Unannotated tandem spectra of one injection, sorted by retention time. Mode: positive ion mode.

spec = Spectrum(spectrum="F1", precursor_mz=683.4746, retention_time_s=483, peaks=[(117.0899, 199), (207.0601, 154), (213.1076, 138), (337.1020, 302), (338.1009, 173), (365.1337, 421), (366.1414, 999), (447.3029, 135), (495.3967, 145), (679.4534, 148), (680.4070, 183), (680.4566, 263), (681.4745, 537), (681.5225, 260)])

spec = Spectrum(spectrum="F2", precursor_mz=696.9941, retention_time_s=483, peaks=[(117.0927, 317), (157.1191, 239), (175.1322, 485), (186.1222, 287), (214.1393, 269), (215.1490, 311), (233.1769, 299), (244.1696, 449), (331.2419, 497), (693.4838, 287), (693.5125, 269), (695.0074, 311), (695.4539, 473), (696.9953, 999)])

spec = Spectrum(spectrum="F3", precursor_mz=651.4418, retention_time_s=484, peaks=[(106.0526, 46), (214.1379, 31), (291.2119, 31), (337.0384, 36), (337.1038, 999), (338.1080, 284), (648.3732, 52), (648.4384, 31), (649.4312, 135), (651.4418, 285)])

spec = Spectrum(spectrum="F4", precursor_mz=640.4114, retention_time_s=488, peaks=[(81.0269, 48), (87.0440, 215), (200.1227, 96), (229.1426, 95), (258.1647, 56), (283.2646, 59), (336.0442, 41), (359.2076, 44), (637.4034, 53), (637.4288, 72), (637.5375, 77), (637.9431, 97), (638.4355, 254), (640.4076, 999)])

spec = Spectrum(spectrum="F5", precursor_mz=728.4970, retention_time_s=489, peaks=[(117.0896, 105), (133.1022, 41), (175.1447, 71), (186.1260, 58), (215.1454, 58), (233.1734, 50), (273.1900, 56), (389.2586, 46), (724.6038, 150), (725.6005, 44), (726.0245, 230), (726.5256, 189), (726.6187, 53), (728.4994, 999)])

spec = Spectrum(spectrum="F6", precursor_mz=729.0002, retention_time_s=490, peaks=[(81.0305, 65), (117.0891, 70), (175.1344, 93), (186.1168, 46), (215.1462, 74), (233.1761, 47), (337.1024, 61), (365.1386, 48), (718.0344, 44), (726.0237, 143), (726.5212, 169), (727.0214, 117), (727.4882, 53), (729.0024, 999)])

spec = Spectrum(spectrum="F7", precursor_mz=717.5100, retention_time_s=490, peaks=[(115.0795, 161), (117.0900, 999), (118.0936, 243), (175.1324, 679), (186.1274, 243), (189.1117, 184), (215.1435, 266), (233.1764, 324), (245.1706, 146), (273.1863, 153), (302.2068, 164), (337.1060, 148), (551.3902, 161), (715.4513, 140)])

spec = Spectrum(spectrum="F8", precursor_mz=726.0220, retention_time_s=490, peaks=[(99.0776, 222), (115.0740, 272), (117.0897, 364), (175.1307, 341), (186.1238, 214), (233.1750, 280), (331.2165, 245), (365.1358, 268), (723.4735, 371), (723.5519, 368), (723.5986, 812), (724.4003, 237), (724.5139, 222), (726.0185, 999)])

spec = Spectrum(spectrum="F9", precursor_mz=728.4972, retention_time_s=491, peaks=[(87.0454, 35), (117.0937, 57), (157.1033, 31), (175.1330, 40), (186.1262, 46), (233.1737, 40), (244.1619, 34), (291.2159, 42), (302.2067, 43), (337.1100, 36), (725.5240, 35), (726.0206, 185), (726.5259, 214), (728.4980, 999)])

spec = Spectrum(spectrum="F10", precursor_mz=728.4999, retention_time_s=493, peaks=[(99.0814, 64), (117.0893, 88), (175.1321, 33), (186.1212, 24), (215.1394, 24), (233.1812, 46), (273.1856, 27), (295.1893, 24), (331.2169, 37), (360.2515, 31), (725.5303, 41), (726.0223, 122), (726.5239, 53), (728.4977, 999)])

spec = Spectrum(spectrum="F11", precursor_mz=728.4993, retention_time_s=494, peaks=[(117.0921, 103), (175.1311, 53), (185.8846, 35), (215.1403, 50), (244.1728, 50), (349.2633, 44), (447.2941, 35), (563.3771, 53), (725.4566, 36), (725.5043, 50), (725.9705, 50), (726.0222, 168), (726.5200, 136), (728.4984, 999)])

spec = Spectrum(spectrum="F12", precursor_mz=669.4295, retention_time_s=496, peaks=[(87.0447, 268), (203.1346, 34), (229.1417, 40), (258.1592, 50), (259.1670, 30), (287.1923, 49), (345.2402, 36), (599.4247, 140), (622.4179, 36), (666.4413, 40), (666.9531, 175), (667.4038, 64), (667.4535, 317), (669.4321, 999)])

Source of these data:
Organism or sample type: Homo sapiens
Instrument: maXis
Material: feces
Title: Danone fermentation study
